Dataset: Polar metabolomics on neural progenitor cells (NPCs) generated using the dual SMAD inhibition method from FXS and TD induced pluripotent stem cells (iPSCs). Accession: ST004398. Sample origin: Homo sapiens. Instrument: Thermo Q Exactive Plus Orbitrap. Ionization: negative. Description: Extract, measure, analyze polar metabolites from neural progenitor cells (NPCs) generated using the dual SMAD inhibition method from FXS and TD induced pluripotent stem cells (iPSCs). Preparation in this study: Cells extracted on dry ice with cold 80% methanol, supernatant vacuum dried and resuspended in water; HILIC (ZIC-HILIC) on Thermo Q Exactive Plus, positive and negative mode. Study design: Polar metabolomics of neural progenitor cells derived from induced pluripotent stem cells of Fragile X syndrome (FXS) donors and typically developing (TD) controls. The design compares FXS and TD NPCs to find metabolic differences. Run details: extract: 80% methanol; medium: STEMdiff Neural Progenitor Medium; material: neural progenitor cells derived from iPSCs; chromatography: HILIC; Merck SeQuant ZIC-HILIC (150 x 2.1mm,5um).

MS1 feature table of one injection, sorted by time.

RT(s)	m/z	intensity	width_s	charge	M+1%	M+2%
861	153.066	2.9e5	16	-	-	-
861	218.104	2.9e5	17	-	-	-
861	106.043	2.8e5	6	-	-	-
861	257.116	2.8e5	3	-	-	-
861	156.041	2.8e5	19	-	-	-
861	167.045	2.8e5	12	-	-	-
861	187.073	2.7e5	26	-	-	-
861	223.073	2.7e5	5	-	-	-
861	162.041	2.6e5	10	-	-	-
861	227.105	2.6e5	6	-	-	-
861	257.079	2.6e5	5	-	-	-
861	273.111	2.5e5	3	-	-	-
861	204.052	2.5e5	16	-	-	-
861	242.068	2.5e5	6	-	-	-
861	197.057	2.5e5	9	-	-	-
861	201.041	2.5e5	17	-	-	-
861	192.041	2.5e5	10	-	-	-
861	251.105	2.4e5	6	-	-	-
861	214.109	2.4e5	7	-	-	-
861	245.079	2.3e5	3	-	-	-
861	181.051	2.3e5	7	-	-	-
861	285.111	2.3e5	4	-	-	-
861	192.088	2.2e5	7	-	-	-
861	96.019	2.2e5	9	-	-	-
861	238.073	2.2e5	5	-	-	-
861	206.056	2.2e5	9	-	-	-
861	256.084	2.2e5	8	-	-	-
861	196.072	2.2e5	9	-	-	-
861	154.025	2.2e5	26	-	-	-
861	280.096	2.2e5	4	-	-	-
861	198.041	2.2e5	4	-	-	-
861	152.082	2.1e5	23	-	-	-
861	197.082	2.1e5	10	-	-	-
861	294.111	2.1e5	4	-	-	-
861	252.100	2.1e5	7	-	-	-
861	234.063	2.1e5	4	-	-	-
861	221.104	2.0e5	5	-	-	-
861	240.100	2.0e5	4	-	-	-
861	106.043	2.0e5	14	-	-	-
861	129.045	2.0e5	10	-	-	-
861	125.071	1.8e5	39	-	-	-
861	166.025	1.8e5	9	-	-	-
861	156.030	1.8e5	7	-	-	-
861	179.093	1.8e5	9	-	-	-
861	151.025	1.7e5	9	-	-	-
861	222.078	1.7e5	10	-	-	-
861	249.089	1.7e5	7	-	-	-
861	278.116	1.7e5	4	-	-	-
861	260.079	1.7e5	6	-	-	-
861	226.110	1.7e5	6	-	-	-
861	266.116	1.7e5	5	-	-	-
861	219.052	1.6e5	16	-	-	-
861	224.058	1.6e5	6	-	-	-
861	253.121	1.5e5	4	-	-	-
861	252.090	1.5e5	4	-	-	-
861	204.077	1.5e5	7	-	-	-
861	261.111	1.5e5	4	-	-	-
861	176.093	1.5e5	10	-	-	-
861	243.089	1.5e5	4	-	-	-
861	256.095	1.5e5	6	-	-	-
861	142.061	1.5e5	17	-	-	-
861	296.127	1.5e5	7	-	-	-
861	235.074	1.5e5	4	-	-	-
861	250.085	1.5e5	4	-	-	-
861	237.099	1.4e5	4	-	-	-
861	254.068	1.4e5	4	-	-	-
861	247.095	1.4e5	9	-	-	-
861	299.090	1.3e5	4	-	-	-
861	233.104	1.3e5	4	-	-	-
861	197.046	1.3e5	6	-	-	-
861	254.080	1.3e5	4	-	-	-
861	246.063	1.3e5	6	-	-	-
861	169.061	1.3e5	13	-	-	-
865	103.039	1.6e5	27	-	-	-
866	99.007	1.4e5	20	-	-	-
866	158.126	1.4e5	19	-	-	-
869	130.050	1.3e5	20	-	-	-
871	213.185	1.3e5	33	-	-	-
872	192.052	1.3e5	6	-	-	-
875	174.954	1.4e5	20	-	-	-
876	90.026	1.3e5	23	-	-	-
878	194.939	1.4e5	22	-	-	-
879	117.020	3.7e5	9	-	-	-
879	185.154	1.7e5	220	-	-	-
879	154.959	1.4e5	13	-	-	-
881	129.018	1.5e5	35	-	-	-
884	183.067	4.8e5	62	-	-	-
884	186.041	2.2e5	9	-	-	-
884	192.052	1.5e5	13	-	-	-
884	188.082	1.3e5	13	-	-	-
885	117.019	5.5e5	6	-	-	-
885	76.987	4.5e5	13	-	-	-
885	219.052	1.9e5	23	-	-	-
885	113.023	1.5e5	32	-	-	-
887	220.101	1.4e5	6	-	-	-
888	85.003	2.2e5	12	-	-	-
888	87.019	1.5e5	22	-	-	-
888	130.050	1.5e5	10	-	-	-
888	158.126	1.4e5	14	-	-	-
889	117.019	6.2e5	4	-	-	-
889	152.082	1.7e5	53	-	-	-
889	194.939	1.4e5	9	-	-	-
891	199.073	4.3e5	62	-	-	-
891	213.078	3.5e5	59	-	-	-
891	237.089	3.5e5	21	-	-	-
891	144.019	2.7e5	16	-	-	-
891	92.013	1.9e5	46	-	-	-
891	131.043	1.7e5	24	-	-	-
891	165.030	1.6e5	27	-	-	-
891	204.077	1.6e5	17	-	-	-
891	269.080	1.5e5	7	-	-	-
891	231.063	1.5e5	4	-	-	-
891	199.098	1.5e5	24	-	-	-
891	214.109	1.4e5	19	-	-	-
891	93.027	1.3e5	6	-	-	-
891	206.056	1.3e5	19	-	-	-
891	253.121	1.3e5	6	-	-	-
891	203.068	1.3e5	6	-	-	-
892	151.070	1.9e5	53	-	-	-
892	139.061	1.8e5	20	-	-	-
892	134.054	1.7e5	50	-	-	-
892	99.007	1.5e5	12	-	-	-
892	170.071	1.3e5	7	-	-	-
897	179.093	1.7e5	12	-	-	-
897	151.025	1.6e5	6	-	-	-
897	198.041	1.4e5	9	-	-	-
897	182.963	1.4e5	10	-	-	-
898	117.020	6.5e5	9	-	-	-
898	196.072	1.4e5	14	-	-	-
899	71.012	1.4e5	62	-	-	-
901	129.018	1.4e5	7	-	-	-
901	181.051	1.4e5	12	-	-	-
902	208.072	1.3e5	22	-	-	-
904	189.089	1.8e5	10	-	-	-
904	197.082	1.8e5	39	-	-	-
904	149.071	1.7e5	39	-	-	-
904	171.030	1.6e5	33	-	-	-
904	179.093	1.4e5	13	-	-	-
908	127.014	3.1e5	65	-	-	-
908	139.014	3.0e5	46	-	-	-
908	126.055	1.5e5	85	-	-	-
908	83.032	1.4e5	29	-	-	-
910	113.034	1.1e6	62	-	-	-
910	179.057	9.1e5	60	-	-	-
910	104.024	5.9e5	37	-	-	-
910	218.068	5.5e5	60	-	-	-
910	207.088	4.5e5	42	-	-	-
910	220.084	4.4e5	4	-	-	-
910	244.084	4.2e5	16	-	-	-
910	94.040	4.1e5	26	-	-	-
910	192.077	4.0e5	23	-	-	-
910	230.068	4.0e5	36	-	-	-
910	126.018	3.6e5	62	-	-	-
910	79.029	3.4e5	20	-	-	-
910	146.046	3.2e5	63	-	-	-
910	209.067	3.0e5	36	-	-	-
910	259.095	2.5e5	24	-	-	-
910	224.094	2.5e5	24	-	-	-
910	174.030	2.4e5	24	-	-	-
910	99.055	2.4e5	52	-	-	-
910	143.045	2.1e5	33	-	-	-
910	85.039	2.0e5	37	-	-	-
910	166.025	1.9e5	48	-	-	-
910	151.025	1.9e5	20	-	-	-
910	142.061	1.8e5	4	-	-	-
910	163.069	1.8e5	13	-	-	-
910	206.057	1.7e5	17	-	-	-
910	84.044	1.7e5	12	-	-	-
910	169.061	1.6e5	10	-	-	-
910	270.111	1.6e5	19	-	-	-
910	265.085	1.5e5	4	-	-	-
910	228.053	1.5e5	6	-	-	-
910	126.066	1.4e5	9	-	-	-
910	227.094	1.4e5	9	-	-	-
910	132.030	1.4e5	6	-	-	-
910	112.014	1.3e5	9	-	-	-
910	250.095	1.3e5	4	-	-	-
911	116.070	1.9e5	72	-	-	-
911	130.050	1.5e5	7	-	-	-
911	174.954	1.3e5	20	-	-	-
911	185.111	1.3e5	6	-	-	-
911	194.939	1.3e5	16	-	-	-
914	187.098	1.5e5	46	-	-	-
914	298.106	1.5e5	17	-	-	-
915	197.057	1.8e5	42	-	-	-
917	267.100	3.1e5	10	-	-	-
917	188.046	3.1e5	19	-	-	-
917	229.073	2.6e5	6	-	-	-
917	269.116	2.4e5	13	-	-	-
917	170.996	1.9e5	89	-	-	-
917	141.020	1.8e5	7	-	-	-
917	192.052	1.8e5	20	-	-	-
917	171.030	1.8e5	6	-	-	-
917	148.014	1.7e5	42	-	-	-
917	188.065	1.6e5	23	-	-	-
917	238.085	1.5e5	30	-	-	-
917	145.040	1.4e5	7	-	-	-
917	270.100	1.4e5	19	-	-	-
917	170.071	1.4e5	6	-	-	-
917	226.084	1.3e5	12	-	-	-
918	211.073	4.1e5	63	-	-	-
918	143.035	3.8e5	46	-	-	-
918	201.041	2.0e5	10	-	-	-
918	188.082	2.0e5	7	-	-	-
918	196.072	1.7e5	12	-	-	-
918	187.081	1.6e5	50	-	-	-
918	204.077	1.6e5	10	-	-	-
918	122.043	1.5e5	17	-	-	-
918	202.062	1.5e5	6	-	-	-
918	131.060	1.4e5	22	-	-	-
918	153.041	1.4e5	12	-	-	-
920	185.057	1.5e5	10	-	-	-
921	213.185	1.3e5	29	-	-	-
923	298.914	1.5e5	132	-	-	-
923	182.963	1.4e5	16	-	-	-
927	83.012	1.4e5	10	-	-	-
928	134.046	2.3e5	97	-	-	-
928	186.041	2.0e5	27	-	-	-
928	165.030	1.6e5	39	-	-	-
928	103.039	1.4e5	23	-	-	-
930	185.111	1.5e5	7	-	-	-
930	208.072	1.4e5	14	-	-	-
931	119.043	1.7e5	17	-	-	-
931	131.060	1.5e5	13	-	-	-
931	174.954	1.4e5	12	-	-	-
936	123.019	1.2e6	60	-	-	-
936	138.066	1.2e6	7	-	-	-
936	140.045	1.2e6	13	-	-	-
936	178.061	9.8e5	60	-	-	-
936	117.020	8.6e5	10	-	-	-
936	193.072	7.7e5	60	-	-	-
936	137.046	7.5e5	60	-	-	-
936	151.050	7.3e5	62	-	-	-
936	147.030	6.7e5	17	-	-	-
936	177.041	6.7e5	13	-	-	-
936	135.019	6.6e5	14	-	-	-
936	127.050	6.6e5	63	-	-	-
936	110.043	6.5e5	62	-	-	-
936	98.035	6.5e5	27	-	-	-
936	159.030	6.3e5	13	-	-	-
936	151.061	6.1e5	60	-	-	-
936	164.082	6.1e5	14	-	-	-
936	162.077	6.0e5	26	-	-	-
936	115.014	6.0e5	13	-	-	-
936	162.030	5.8e5	13	-	-	-
936	84.019	5.7e5	60	-	-	-
936	154.061	5.7e5	26	-	-	-
936	176.057	5.6e5	13	-	-	-
936	141.029	5.5e5	13	-	-	-
936	76.003	5.2e5	12	-	-	-
936	182.056	5.0e5	60	-	-	-
936	190.061	4.9e5	62	-	-	-
936	126.030	4.8e5	13	-	-	-
936	153.030	4.7e5	58	-	-	-
936	123.030	4.6e5	13	-	-	-
936	217.073	4.6e5	63	-	-	-
936	168.040	4.6e5	60	-	-	-
936	189.041	4.5e5	59	-	-	-
936	180.077	4.4e5	58	-	-	-
936	219.088	4.2e5	59	-	-	-
936	118.003	4.1e5	13	-	-	-
936	220.084	4.1e5	3	-	-	-
936	155.045	3.8e5	60	-	-	-
936	155.035	3.7e5	13	-	-	-
936	149.054	3.7e5	13	-	-	-
936	180.041	3.6e5	14	-	-	-
936	147.055	3.5e5	13	-	-	-
936	72.992	3.5e5	14	-	-	-
936	178.072	3.3e5	62	-	-	-
936	141.066	3.2e5	43	-	-	-
936	119.035	3.1e5	13	-	-	-
936	206.068	3.0e5	63	-	-	-
936	212.057	3.0e5	14	-	-	-
936	170.046	2.9e5	14	-	-	-
936	124.014	2.9e5	13	-	-	-
936	215.068	2.9e5	13	-	-	-
936	168.077	2.8e5	59	-	-	-
936	215.057	2.7e5	13	-	-	-
936	85.003	2.7e5	36	-	-	-
936	156.040	2.7e5	14	-	-	-
936	231.089	2.6e5	7	-	-	-
936	112.003	2.6e5	59	-	-	-
936	149.082	2.6e5	60	-	-	-
936	163.050	2.6e5	16	-	-	-
936	221.068	2.6e5	7	-	-	-
936	207.052	2.6e5	45	-	-	-
936	195.052	2.5e5	14	-	-	-
936	192.041	2.5e5	13	-	-	-
936	227.105	2.5e5	13	-	-	-
936	132.039	2.5e5	13	-	-	-
936	106.036	2.4e5	22	-	-	-
936	204.052	2.4e5	13	-	-	-
936	167.045	2.4e5	14	-	-	-
936	151.070	2.4e5	6	-	-	-
936	186.066	2.3e5	60	-	-	-
936	102.018	2.3e5	14	-	-	-
936	152.082	2.3e5	6	-	-	-
936	235.084	2.2e5	13	-	-	-
936	99.055	2.1e5	10	-	-	-
936	223.083	2.1e5	5	-	-	-
936	154.025	2.1e5	56	-	-	-
936	131.043	2.0e5	6	-	-	-
936	85.039	2.0e5	24	-	-	-
936	139.061	2.0e5	40	-	-	-
936	192.088	2.0e5	22	-	-	-
936	254.105	2.0e5	7	-	-	-
936	132.031	2.0e5	7	-	-	-
936	165.066	1.9e5	62	-	-	-
936	96.019	1.8e5	62	-	-	-
936	188.082	1.8e5	14	-	-	-
936	166.025	1.8e5	6	-	-	-
936	190.081	1.7e5	13	-	-	-
936	206.057	1.7e5	10	-	-	-
936	196.072	1.6e5	7	-	-	-
936	87.019	1.6e5	37	-	-	-
936	145.040	1.6e5	7	-	-	-
936	247.095	1.6e5	6	-	-	-
936	234.063	1.5e5	13	-	-	-
936	203.068	1.4e5	33	-	-	-
936	124.059	1.3e5	6	-	-	-
936	213.185	1.3e5	9	-	-	-
937	253.085	2.8e5	7	1	8	-
937	234.100	2.6e5	4	-	-	-
937	248.079	2.1e5	7	-	-	-
937	239.069	2.0e5	13	-	-	-
937	233.068	1.9e5	7	-	-	-
937	282.111	1.9e5	13	-	-	-
937	314.886	1.6e5	133	-	-	-
937	274.095	1.5e5	4	-	-	-
937	236.079	1.4e5	5	-	-	-
937	246.064	1.3e5	4	-	-	-
937	244.120	1.3e5	14	-	-	-
938	175.024	8.6e5	6	-	-	-
938	208.934	3.5e5	66	-	-	-
940	129.018	1.4e5	6	-	-	-
940	122.032	1.4e5	7	-	-	-
943	406.903	2.7e5	105	-	-	-
944	117.019	7.9e5	7	-	-	-
944	160.070	1.4e5	36	-	-	-
944	71.012	1.4e5	55	-	-	-
946	76.987	5.2e5	7	-	-	-
946	118.003	3.7e5	12	-	-	-
946	220.083	3.4e5	3	-	-	-
946	221.068	2.9e5	6	-	-	-
946	209.067	2.3e5	10	-	-	-
946	132.030	2.0e5	6	-	-	-
946	154.025	1.9e5	16	-	-	-
946	192.041	1.9e5	12	-	-	-
946	216.052	1.9e5	26	-	-	-
946	121.059	1.7e5	13	-	-	-
946	256.095	1.7e5	4	-	-	-
946	106.036	1.7e5	29	-	-	-
946	219.052	1.7e5	13	-	-	-
946	197.082	1.6e5	13	-	-	-
946	142.061	1.6e5	9	-	-	-
946	122.043	1.5e5	23	-	-	-
946	106.043	1.5e5	7	-	-	-
946	169.061	1.5e5	12	-	-	-
946	228.053	1.4e5	4	-	-	-
946	151.025	1.4e5	10	-	-	-
946	199.097	1.4e5	48	-	-	-
946	100.998	1.3e5	12	-	-	-
946	163.069	1.3e5	6	-	-	-
948	328.925	3.2e5	143	-	-	-
951	117.019	4.3e5	4	-	-	-
951	158.054	1.4e5	38	-	-	-
956	117.020	3.8e5	6	-	-	-
956	210.931	1.6e5	6	-	-	-
959	154.959	1.6e5	23	-	-	-
960	117.019	6.0e5	4	-	-	-
960	163.069	1.4e5	13	-	-	-
961	174.041	2.7e5	14	-	-	-
961	121.003	2.0e5	16	-	-	-
961	174.030	2.0e5	13	-	-	-
961	151.070	1.7e5	10	-	-	-
961	172.070	1.7e5	38	-	-	-
961	188.082	1.5e5	14	-	-	-
961	201.041	1.3e5	23	-	-	-
961	208.072	1.3e5	23	-	-	-
963	237.090	4.7e5	4	-	-	-
966	117.020	3.9e5	6	-	-	-
966	174.954	1.3e5	43	-	-	-
972	85.003	2.0e5	16	-	-	-
972	121.003	1.4e5	6	-	-	-
973	117.020	4.2e5	7	-	-	-
980	122.032	1.3e5	17	-	-	-
983	240.089	3.4e5	7	-	-	-
983	171.030	1.4e5	6	-	-	-
985	94.003	1.1e6	9	-	-	-
985	120.019	9.3e5	9	-	-	-
985	117.020	8.8e5	7	-	-	-
985	135.030	8.0e5	9	-	-	-
985	158.046	7.0e5	9	-	-	-
985	147.030	6.7e5	9	-	-	-
985	135.019	6.4e5	9	-	-	-
985	200.057	6.3e5	9	-	-	-
985	149.035	5.6e5	9	-	-	-
985	132.019	5.5e5	9	-	-	-
985	158.035	5.4e5	9	-	-	-
985	203.057	5.4e5	9	-	-	-
